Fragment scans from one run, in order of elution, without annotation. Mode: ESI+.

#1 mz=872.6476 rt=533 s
{"MZ": [89.0619,133.0882,177.1157,221.1426,291.2747,309.2852,310.2884,311.2917,335.3015,353.3127,441.3656,855.6204,856.6205,872.6464],
 "y": [0.03,0.10,0.05,0.01,0.01,1.00,0.22,0.03,0.02,0.04,0.02,0.04,0.02,0.15]}

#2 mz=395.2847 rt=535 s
{"MZ": [95.0844,116.9784,131.0013,158.9978,173.0116,173.1200,174.9945,176.9965,189.0069,191.0079,201.1892,257.2162,258.2198,275.1591,279.1998,282.2857,367.2074,395.2834],
 "y": [0.02,0.02,0.03,0.02,0.05,0.08,0.07,0.04,0.04,0.03,0.03,0.16,0.04,0.02,0.04,0.02,0.02,1.00]}

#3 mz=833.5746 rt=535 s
{"MZ": [133.0887,184.0772,309.2849,310.2884,311.2906,465.3259,830.5491,830.6232,833.5743],
 "y": [0.01,0.01,0.07,0.07,0.01,0.01,0.01,0.01,1.00]}

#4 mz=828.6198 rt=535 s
{"MZ": [89.0617,133.0881,177.1154,184.0766,291.2739,309.2848,310.2880,311.2922,335.3013,353.3119,441.3645,453.3270,811.5913,812.5956,828.6183],
 "y": [0.03,0.09,0.04,0.01,0.01,1.00,0.22,0.03,0.01,0.03,0.01,0.03,0.03,0.02,0.09]}

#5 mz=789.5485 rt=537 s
{"MZ": [184.0772,309.2850,310.2882,311.2910,786.5191,787.5181,789.5483],
 "y": [0.01,0.05,0.05,0.01,0.01,0.01,1.00]}

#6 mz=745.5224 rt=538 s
{"MZ": [309.2853,310.2884,311.2918,742.4938,745.5229],
 "y": [0.03,0.03,0.01,0.01,1.00]}

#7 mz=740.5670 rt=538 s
{"MZ": [89.0622,133.0887,177.1164,184.0783,309.2855,310.2889,311.2924,335.3026,353.3135,365.1118,366.1175,395.2843,723.5417,740.5654],
 "y": [0.02,0.05,0.03,0.01,1.00,0.22,0.02,0.01,0.02,0.11,0.02,0.01,0.02,0.03]}

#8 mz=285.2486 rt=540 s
{"MZ": [85.1031,102.0930,201.0584,285.2505],
 "y": [0.40,0.63,1.00,0.94]}

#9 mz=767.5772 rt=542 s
{"MZ": [184.0778,309.2835,365.1124,366.1181,381.3087,393.3063,394.3089,395.1713,395.2849,396.2860,397.2900,406.3373,407.2852,407.3362,408.2873,409.2632,409.3017,765.4866],
 "y": [0.04,0.07,0.07,0.01,0.02,0.04,0.01,0.01,1.00,0.27,0.05,0.05,0.28,0.02,0.07,0.04,0.02,0.01]}

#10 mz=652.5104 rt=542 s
{"MZ": [95.0175,99.0273,117.0385,118.0406,133.0882,135.0509,184.0765,185.0796,186.0810,284.3001,309.2835,310.2858,313.2979,369.3243,597.5728,598.5753,649.4381,650.4594],
 "y": [0.04,0.06,1.00,0.11,0.04,0.15,0.59,0.13,0.04,0.30,0.72,0.24,0.05,0.07,0.22,0.04,0.09,0.05]}

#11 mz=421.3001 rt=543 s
{"MZ": [99.0849,109.1040,123.0483,135.1179,173.1180,184.0800,195.0995,203.0529,227.1703,229.1857,283.2297,284.2411,305.2143,365.1074,366.1153,421.3006],
 "y": [0.01,0.01,0.02,0.02,0.08,0.01,0.02,0.01,0.02,0.03,0.11,0.02,0.02,0.02,0.02,1.00]}

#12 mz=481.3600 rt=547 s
{"MZ": [80.9497,299.2242,327.2559,339.2963,341.3134,365.1080,421.2946,479.3437,481.3596],
 "y": [0.04,0.04,0.04,0.04,0.04,0.03,0.03,0.21,1.00]}

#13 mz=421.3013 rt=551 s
{"MZ": [145.0929,365.1158,421.2993],
 "y": [0.23,0.33,1.00]}

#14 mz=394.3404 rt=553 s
{"MZ": [83.0521,85.1013,97.0309,109.0487,109.1033,111.0482,112.0409,121.0525,124.0413,125.0447,126.0592,138.0594,142.0527,143.0582,162.0930,376.3277,377.3322,394.3397],
 "y": [0.01,0.01,0.02,0.01,0.01,0.01,0.01,0.05,0.88,0.04,0.03,0.03,0.48,0.02,0.01,0.11,0.04,1.00]}

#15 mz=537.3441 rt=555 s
{"MZ": [309.2824,311.3028,312.3038,313.3104,447.3175,535.2805,535.3727,537.3429],
 "y": [0.03,0.38,0.12,0.03,0.06,0.04,0.19,1.00]}

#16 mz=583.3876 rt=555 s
{"MZ": [89.0604,133.0889,145.0974,177.1127,256.2676,311.3011,312.3047,447.3186,558.0246,580.3738,581.3731,581.4159,581.8483,583.3864],
 "y": [0.02,0.03,0.02,0.02,0.03,0.28,0.09,0.04,0.04,0.02,0.08,0.05,0.02,1.00]}

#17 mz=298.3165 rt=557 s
{"MZ": [88.0786,102.0936,116.1090,130.1255,238.2585,256.2666,257.2725,298.3165],
 "y": [0.01,0.03,0.03,0.02,0.02,0.32,0.07,1.00]}

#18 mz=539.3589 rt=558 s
{"MZ": [97.1041,133.0873,184.0773,309.2880,311.3012,312.3040,313.3088,536.3759,537.3399,537.8417,539.3586],
 "y": [0.01,0.03,0.02,0.02,0.39,0.08,0.02,0.02,0.02,0.01,1.00]}

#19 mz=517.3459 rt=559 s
{"MZ": [145.0903,184.0752,309.2846,311.3008,312.3026,345.1667,401.2297,402.2478,421.2460,457.2987,479.2799,480.2845,517.3458],
 "y": [0.02,0.06,0.02,0.35,0.11,0.03,0.05,0.02,0.02,0.04,0.10,0.02,1.00]}

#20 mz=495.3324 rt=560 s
{"MZ": [125.0026,184.0770,311.3009,312.3053,365.1156,493.3610,495.3336],
 "y": [0.03,0.07,0.36,0.08,0.04,0.22,1.00]}

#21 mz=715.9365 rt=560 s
{"MZ": [126.0584,138.0581,144.0694,168.0674,184.0765,186.0786,204.0898,205.0962,252.2748,264.2747,265.2775,282.2851,283.2874,502.5090,503.5103,520.5195,521.5183,575.5177],
 "y": [0.37,0.23,0.27,0.11,0.23,0.36,0.69,0.09,0.08,1.00,0.18,0.19,0.06,0.07,0.06,0.32,0.11,0.06]}

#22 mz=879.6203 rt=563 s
{"MZ": [133.0888,177.1153,184.0758,262.2615,309.2859,310.2888,311.3010,312.3043,313.3034,337.3171,365.1138,366.1116,435.3099,467.3411,875.6548,876.5981,877.6144,879.6188],
 "y": [0.01,0.01,0.03,0.01,0.03,0.01,0.06,0.05,0.01,0.01,0.02,0.01,0.01,0.01,0.01,0.01,0.01,1.00]}

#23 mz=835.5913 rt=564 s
{"MZ": [133.0892,184.0760,185.0793,309.2834,311.3007,312.3061,313.3065,337.3176,365.1122,423.3169,424.3202,435.3170,436.3231,437.2981,438.3063,831.5583,832.5666,835.5916],
 "y": [0.01,0.06,0.01,0.02,0.05,0.05,0.01,0.01,0.04,0.08,0.02,0.10,0.02,0.02,0.01,0.01,0.01,1.00]}

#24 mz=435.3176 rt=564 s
{"MZ": [120.0839,121.0897,149.0620,166.0891,167.0921,299.2325,321.2076,435.3190],
 "y": [1.00,0.12,0.09,0.30,0.10,0.12,0.09,0.20]}

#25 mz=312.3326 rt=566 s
{"MZ": [88.0777,89.0814,242.2919,270.2819,310.3155,312.3326],
 "y": [0.12,0.01,0.01,0.01,0.06,1.00]}

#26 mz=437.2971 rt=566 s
{"MZ": [127.1143,271.2010,299.2284,327.2584,349.2421,435.3188,437.2926],
 "y": [0.40,0.36,0.66,0.23,0.23,0.44,1.00]}

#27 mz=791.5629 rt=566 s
{"MZ": [133.0912,184.0771,185.0827,282.2839,309.2886,311.2992,312.3062,313.3072,337.3192,365.1128,389.2777,423.3189,424.3217,787.5379,788.5426,789.5379,789.6478,791.5652],
 "y": [0.02,0.58,0.05,0.02,0.06,0.04,0.05,0.02,0.02,0.03,0.02,0.05,0.02,0.03,0.09,0.05,0.02,1.00]}

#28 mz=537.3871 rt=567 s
{"MZ": [107.0884,109.1049,135.1206,184.0730,211.1344,237.1530,239.1661,243.1657,293.2130,391.2546,419.2904,423.3204,427.3484,447.3170,449.3279,520.6042,535.3701,537.3844],
 "y": [0.04,0.06,0.05,0.04,0.06,0.05,0.05,0.09,0.05,0.04,0.04,0.07,0.05,0.09,0.11,0.04,0.49,1.00]}

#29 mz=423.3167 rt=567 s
{"MZ": [154.0888,168.0686,201.1548,203.0556,257.2189,365.1160,420.3536,421.3627,423.3173],
 "y": [0.09,0.13,0.07,0.06,0.05,0.07,0.12,0.10,1.00]}

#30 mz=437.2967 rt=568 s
{"MZ": [71.0879,99.0803,135.1192,155.1449,243.1603,265.1498,271.1953,299.2282,300.2125,321.2092,327.2608,328.2628,349.2385,435.3161,437.2966],
 "y": [0.14,0.09,0.08,0.20,0.23,0.13,0.12,0.36,0.09,0.21,0.58,0.20,0.16,0.10,1.00]}

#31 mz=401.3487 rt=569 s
{"MZ": [81.0719,95.0879,97.1061,99.0824,109.1023,117.0947,137.1373,159.1209,173.1208,174.1219,185.1353,211.2095,212.2128,285.2472,286.2499,287.2557,383.3338,401.3505],
 "y": [0.09,0.13,0.05,0.12,0.05,0.06,0.05,0.05,0.89,0.11,0.04,0.05,0.04,1.00,0.16,0.05,0.16,0.25]}

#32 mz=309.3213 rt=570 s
{"MZ": [84.0831,95.0864,116.1089,137.1380,270.2845,271.2849,309.3228],
 "y": [0.15,0.39,0.16,0.16,1.00,0.18,0.32]}

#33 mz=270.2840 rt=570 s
{"MZ": [70.0672,71.0880,83.0872,84.0836,98.0993,116.9878,148.9768,154.9906,189.0149,203.0234,252.2737,270.2848],
 "y": [0.04,0.04,0.06,0.14,0.06,0.05,0.04,0.03,0.04,0.03,0.19,1.00]}

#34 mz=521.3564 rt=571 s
{"MZ": [104.1090,155.1436,183.1783,184.0766,195.1035,229.1854,293.2165,321.1730,321.2451,327.2624,349.2391,377.2759,405.2717,411.3205,433.2988,519.3398,519.3723,521.3571],
 "y": [0.04,0.03,0.03,0.10,0.12,0.03,0.11,0.06,0.15,0.11,0.09,0.05,0.05,0.04,0.09,0.05,0.08,1.00]}

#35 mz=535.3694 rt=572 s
{"MZ": [132.1043,140.0674,215.1327,243.1597,265.1786,293.2133,299.2232,409.3303,410.3461,419.2853,420.2867,425.3351,427.3572,447.3157,448.3193,449.3287,533.3496,535.3690],
 "y": [0.05,0.06,0.10,0.09,0.05,0.20,0.08,0.05,0.05,0.12,0.06,0.07,0.07,0.16,0.08,0.20,0.16,1.00]}

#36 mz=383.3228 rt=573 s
{"MZ": [71.0519,71.0869,81.0719,83.0871,85.1031,95.0876,96.0901,109.1039,111.1183,123.1179,137.1368,151.1508,158.1936,214.2576,221.2351,239.2437,383.3238],
 "y": [0.11,0.09,0.15,0.12,0.14,0.50,0.05,0.17,0.05,0.14,0.08,0.05,0.06,0.04,0.05,0.19,1.00]}

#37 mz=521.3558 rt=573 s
{"MZ": [109.1036,118.0885,123.0574,155.1064,183.1754,184.0772,195.1028,311.2999,312.3016,321.1700,327.2575,328.2633,349.2429,411.3160,433.3004,434.3099,519.3349,521.3536],
 "y": [0.04,0.07,0.11,0.04,0.05,0.13,0.08,0.16,0.06,0.08,0.13,0.05,0.07,0.08,0.13,0.07,0.05,1.00]}

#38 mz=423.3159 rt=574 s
{"MZ": [89.0612,109.1048,135.1194,145.0872,149.1308,167.0676,257.2512,313.2788,314.2809,315.2825,331.2157,335.2664,423.3159],
 "y": [0.01,0.01,0.02,0.07,0.01,0.02,0.02,0.16,0.03,0.02,0.02,0.01,1.00]}

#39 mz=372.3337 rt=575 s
{"MZ": [91.0554,103.0559,104.0572,105.0362,107.0503,115.0567,117.0717,120.0820,121.0656,130.0673,131.0525,131.0706,144.0827,148.0785,149.0816,158.0987,354.3228,372.3330],
 "y": [0.01,0.08,0.01,0.03,0.01,0.04,0.02,0.01,0.01,0.45,0.01,0.04,0.01,0.60,0.05,0.01,0.01,1.00]}

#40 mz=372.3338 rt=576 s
{"MZ": [103.0568,104.0545,105.0363,115.0557,117.0723,118.0759,120.0839,130.0673,131.0713,132.0814,133.0682,144.0849,148.0785,149.0826,158.1010,352.3647,354.3227,372.3336],
 "y": [0.08,0.01,0.05,0.03,0.02,0.01,0.02,0.52,0.05,0.01,0.01,0.01,0.68,0.07,0.01,0.02,0.01,1.00]}

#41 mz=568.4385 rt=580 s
{"MZ": [119.0872,133.1034,143.0884,145.1037,147.1196,157.1043,159.1197,171.1200,173.1360,175.1510,183.1202,185.1360,197.1362,209.1364,211.1528,338.2666,476.3743,568.4380],
 "y": [0.60,0.64,0.36,1.00,0.35,0.52,0.58,0.53,0.52,0.44,0.39,0.46,0.46,0.51,0.37,0.33,0.61,0.48]}

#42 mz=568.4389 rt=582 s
{"MZ": [119.0882,121.1033,133.1036,135.1195,145.1040,147.1193,157.1044,159.1195,171.1200,173.1355,175.1519,183.1204,185.1367,197.1361,209.1363,223.1524,476.3745,568.4362],
 "y": [0.74,0.38,0.59,0.37,1.00,0.44,0.63,0.72,0.55,0.58,0.62,0.47,0.45,0.49,0.64,0.34,0.87,0.40]}

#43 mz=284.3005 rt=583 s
{"MZ": [135.0461,160.9804,162.9912,177.0088,187.0087,201.0593,266.2923,284.3015],
 "y": [0.06,0.07,0.05,0.07,0.06,0.10,0.08,1.00]}

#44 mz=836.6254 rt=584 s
{"MZ": [184.0770,238.2586,256.2697,257.2731,274.2791,284.2993,365.1124,366.1139,437.3297,449.3289,476.4931,494.5040,495.3759,495.5062,496.5103,512.5143,513.5178,514.5195],
 "y": [0.17,0.05,0.27,0.04,0.11,0.03,0.13,0.02,0.02,0.03,0.05,1.00,0.02,0.34,0.05,0.71,0.25,0.05]}

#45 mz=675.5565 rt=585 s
{"MZ": [111.1190,114.0934,125.0020,128.1091,142.1256,149.1353,156.1430,170.1579,184.0771,185.0795,303.3106,304.3162,321.3226,322.3232,338.3487,339.3525,340.3564,675.5577],
 "y": [0.02,0.02,0.02,0.02,0.01,0.01,0.02,0.01,1.00,0.05,0.05,0.01,0.10,0.02,0.44,0.12,0.01,0.02]}

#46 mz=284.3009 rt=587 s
{"MZ": [69.0726,70.0673,83.0876,84.0829,85.0866,95.0873,97.1037,98.0989,111.1186,112.1142,126.1305,210.2265,224.2434,238.2579,252.2719,266.2900,267.2946,284.3007],
 "y": [0.02,0.04,0.05,0.11,0.01,0.01,0.03,0.02,0.01,0.01,0.01,0.01,0.01,0.01,0.01,0.15,0.02,1.00]}

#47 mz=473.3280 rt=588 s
{"MZ": [147.1191,173.0399,249.0726,250.0777,305.1366,306.1398,307.1417,361.2003,362.2030,363.2067,417.2638,418.2658,419.2709,473.3258],
 "y": [0.02,0.02,0.18,0.03,0.52,0.09,0.01,1.00,0.26,0.02,0.21,0.05,0.01,0.03]}

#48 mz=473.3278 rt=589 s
{"MZ": [173.1189,229.1031,236.2404,237.2419,249.0730,250.0746,264.2713,305.0722,305.1358,306.1385,361.1337,361.1992,362.2032,363.2043,417.2136,417.2603,418.2673,473.3270],
 "y": [0.02,0.03,0.04,0.01,0.21,0.03,0.03,0.02,0.61,0.10,0.02,1.00,0.24,0.01,0.02,0.16,0.07,0.03]}

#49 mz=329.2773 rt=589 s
{"MZ": [86.0993,87.1020,98.9867,104.1113,109.1032,125.0023,143.0141,149.0614,184.0772,185.0715,236.2425,237.2422,256.2724,264.2774,265.2772,326.3477,327.3528],
 "y": [0.07,0.02,0.02,0.02,0.02,0.22,0.03,0.03,1.00,0.03,0.41,0.05,0.04,0.16,0.04,0.14,0.52]}

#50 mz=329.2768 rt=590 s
{"MZ": [82.0677,86.0973,98.9875,125.0028,184.0771,185.0829,236.2410,237.2446,256.2635,264.2710,265.2752,285.3030,286.3116,326.3466,327.3508],
 "y": [0.03,0.08,0.03,0.24,1.00,0.09,0.43,0.06,0.03,0.18,0.06,0.03,0.04,0.13,0.61]}

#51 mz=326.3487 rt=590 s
{"MZ": [74.0630,85.1041,86.0983,97.1042,125.0014,184.0769,236.2435,237.2454,264.2761,266.2906,284.3009,285.3051,286.3108,324.3369,326.3481],
 "y": [0.05,0.02,0.01,0.02,0.06,0.15,0.10,0.01,0.03,0.03,0.63,0.13,0.02,0.05,1.00]}

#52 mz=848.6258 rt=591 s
{"MZ": [184.0773,236.2395,238.2588,250.2581,251.2610,264.2724,268.2695,269.2709,282.2865,365.1119,476.4935,488.4918,489.4950,506.5032,507.5058,508.5063,830.6151,831.6171],
 "y": [0.07,0.03,0.07,1.00,0.17,0.08,0.17,0.04,0.02,0.03,0.06,0.14,0.06,0.78,0.29,0.04,0.12,0.07]}

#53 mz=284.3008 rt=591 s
{"MZ": [69.0722,70.0677,81.0718,83.0877,84.0832,85.0880,95.0880,97.1031,98.0985,111.1187,112.1144,126.1301,140.1465,238.2580,252.2742,266.2899,267.2928,284.3007],
 "y": [0.02,0.05,0.01,0.05,0.11,0.01,0.02,0.03,0.04,0.01,0.01,0.01,0.01,0.01,0.01,0.16,0.03,1.00]}

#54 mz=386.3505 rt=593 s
{"MZ": [103.0562,115.0581,125.0029,130.0677,131.0689,148.0785,149.0845,184.0770,185.0772,293.1538,386.3497],
 "y": [0.15,0.04,0.06,0.52,0.07,0.65,0.03,0.42,0.03,0.03,1.00]}

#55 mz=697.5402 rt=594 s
{"MZ": [86.0993,146.9844,184.0768,185.0777,474.4717,492.4921,514.4066,514.4688,515.4717,516.4816,557.4701,638.4625,639.4694,640.4664,694.4191,694.5358,695.5382,697.5383],
 "y": [0.02,0.10,0.20,0.02,0.01,0.02,0.02,0.39,0.11,0.02,0.02,0.28,0.11,0.03,0.02,1.00,0.43,0.19]}

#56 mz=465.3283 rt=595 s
{"MZ": [127.1142,155.1456,156.1527,242.2862,271.1955,272.2003,293.1544,293.1802,299.2276,300.2276,321.2067,327.2626,355.2932,356.2951,377.2744,463.3305,465.3267],
 "y": [0.14,0.14,0.04,0.04,0.31,0.06,0.04,0.12,0.26,0.05,0.11,0.12,0.29,0.06,0.13,0.05,1.00]}

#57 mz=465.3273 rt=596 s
{"MZ": [99.0829,127.1158,155.1476,183.1773,243.1636,265.1452,271.1958,272.2019,293.1802,299.2278,300.2277,321.2062,327.2604,349.2421,355.2902,356.2924,377.2737,465.3267],
 "y": [0.04,0.06,0.09,0.10,0.17,0.05,0.20,0.04,0.06,0.20,0.04,0.05,0.12,0.04,0.38,0.08,0.11,1.00]}

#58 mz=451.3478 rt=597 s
{"MZ": [229.1839,257.2146,279.1962,451.3467],
 "y": [0.09,0.05,0.03,1.00]}

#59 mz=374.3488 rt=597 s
{"MZ": [105.0681,119.0875,132.0842,133.0834,150.0942,151.0959,374.3499],
 "y": [0.04,0.02,0.18,0.05,1.00,0.12,0.97]}

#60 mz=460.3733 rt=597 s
{"MZ": [99.0830,173.1205,183.1786,184.1830,191.0255,229.1849,243.1636,244.1686,265.0618,271.1985,293.0921,321.1246,327.2591,328.2595,349.2338,355.2916,356.2935,411.3481],
 "y": [0.21,0.09,0.31,0.09,0.08,0.06,1.00,0.16,0.06,0.11,0.06,0.07,0.62,0.15,0.06,0.60,0.11,0.08]}

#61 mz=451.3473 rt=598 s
{"MZ": [198.1864,201.1534,257.2133,285.2468,451.3473],
 "y": [0.03,0.05,0.03,0.05,1.00]}

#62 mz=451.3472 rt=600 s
{"MZ": [95.0867,109.1037,118.9422,173.1213,313.2819,314.2858,451.3466],
 "y": [0.02,0.03,0.02,0.05,0.08,0.03,1.00]}

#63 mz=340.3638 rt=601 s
{"MZ": [85.1039,88.0774,89.0812,125.0037,184.0759,236.2416,264.2723,270.3224,338.3488,340.3635],
 "y": [0.01,0.11,0.01,0.01,0.02,0.01,0.01,0.01,0.03,1.00]}

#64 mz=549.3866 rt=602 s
{"MZ": [109.1016,155.1096,195.1036,299.1914,321.1751,321.2475,355.2914,356.2946,375.2148,376.2210,377.2730,431.2804,439.3488,461.3324,509.3230,510.3264,547.3871,549.3872],
 "y": [0.07,0.04,0.12,0.04,0.07,0.08,0.15,0.05,0.10,0.03,0.04,0.04,0.07,0.13,0.25,0.07,0.03,1.00]}

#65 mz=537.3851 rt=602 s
{"MZ": [153.0569,155.0693,243.1650,271.1975,279.1230,282.2827,299.2278,337.2046,355.2922,383.3207,384.3248,393.2723,405.3064,406.3057,425.3366,447.3146,535.3690,537.3849],
 "y": [0.06,0.07,0.13,0.12,0.08,0.08,0.10,0.10,0.06,0.36,0.14,0.06,0.22,0.09,0.08,0.12,0.62,1.00]}

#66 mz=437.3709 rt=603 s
{"MZ": [71.0857,81.0722,95.0892,99.0835,109.1035,135.1197,437.3706],
 "y": [0.21,0.20,0.31,0.36,0.27,0.42,1.00]}

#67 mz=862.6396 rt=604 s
{"MZ": [252.2726,256.2671,264.2735,265.2763,282.2841,283.2871,490.5090,491.5099,502.5069,503.5099,504.5161,520.5178,521.5219,522.5240,682.5735,844.6282,845.6329,846.6344],
 "y": [0.08,0.03,1.00,0.18,0.18,0.03,0.05,0.02,0.16,0.06,0.03,0.77,0.30,0.05,0.03,0.13,0.08,0.03]}

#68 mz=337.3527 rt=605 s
{"MZ": [71.0879,81.0721,85.1026,86.0952,95.0871,97.1027,109.1027,123.1199,184.0759,236.2417,264.2743,267.2756,298.3189,319.3382,320.3518,337.3517],
 "y": [0.07,0.24,0.09,0.06,0.50,0.17,0.28,0.19,0.36,0.22,0.10,0.09,0.09,0.11,0.09,1.00]}

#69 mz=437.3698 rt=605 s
{"MZ": [71.0870,83.0877,95.0855,99.0843,107.0871,109.1041,111.1198,121.1022,123.1193,135.1189,149.1364,153.1295,247.2472,265.2579,437.3727],
 "y": [0.10,0.10,0.09,0.22,0.17,0.18,0.09,0.11,0.11,0.29,0.17,0.09,0.13,0.22,1.00]}

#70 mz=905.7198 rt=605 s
{"MZ": [184.0774,451.3478,452.3517,453.3556,477.3631,478.3665,479.3694],
 "y": [0.01,0.40,0.11,0.01,1.00,0.30,0.04]}

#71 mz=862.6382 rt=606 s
{"MZ": [236.2415,252.2728,264.2732,265.2764,266.2804,282.2842,283.2879,490.5063,502.5072,503.5104,504.5189,520.5175,521.5212,522.5234,682.5735,844.6274,845.6314,846.6382],
 "y": [0.04,0.09,1.00,0.21,0.02,0.16,0.03,0.05,0.15,0.06,0.03,0.75,0.30,0.05,0.02,0.14,0.08,0.02]}

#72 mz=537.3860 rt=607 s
{"MZ": [243.1634,264.2730,271.1919,281.1396,282.2843,309.1705,327.2623,355.2903,383.3211,393.2668,405.3062,411.3531,412.3603,433.3357,434.3401,535.3710,535.4047,537.3864],
 "y": [0.09,0.16,0.05,0.05,0.09,0.06,0.04,0.04,0.21,0.05,0.06,0.29,0.09,0.14,0.06,0.09,0.12,1.00]}

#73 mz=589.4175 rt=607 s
{"MZ": [127.1133,135.1223,271.1953,291.2008,293.2156,299.2280,319.2283,320.2331,321.2459,445.2981,463.3879,473.3353,501.3642,503.3753,504.3754,558.0296,587.4062,589.4154],
 "y": [0.04,0.03,0.12,0.09,0.05,0.12,0.27,0.06,0.06,0.08,0.06,0.11,0.14,0.05,0.03,0.04,0.07,1.00]}

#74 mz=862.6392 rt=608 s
{"MZ": [236.2416,252.2734,256.2683,264.2735,265.2772,266.2815,282.2841,283.2881,490.5070,502.5073,503.5112,504.5210,520.5184,521.5215,522.5240,682.5742,844.6286,845.6310],
 "y": [0.04,0.08,0.02,1.00,0.20,0.02,0.17,0.03,0.05,0.14,0.05,0.03,0.67,0.27,0.04,0.02,0.12,0.06]}

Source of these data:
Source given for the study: food metagenome
Acquired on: maXis
Method: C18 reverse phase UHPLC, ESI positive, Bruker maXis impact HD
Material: Custard
Setting: solid material, frozen
Food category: food_source_complex
Extract: ethanol-water (19:1)
Project: GFOP - Food - Beverage - Data set 1
Keywords: GFOP, Food, Beverage, FoodOmics, untargeted metabolomics
MassIVE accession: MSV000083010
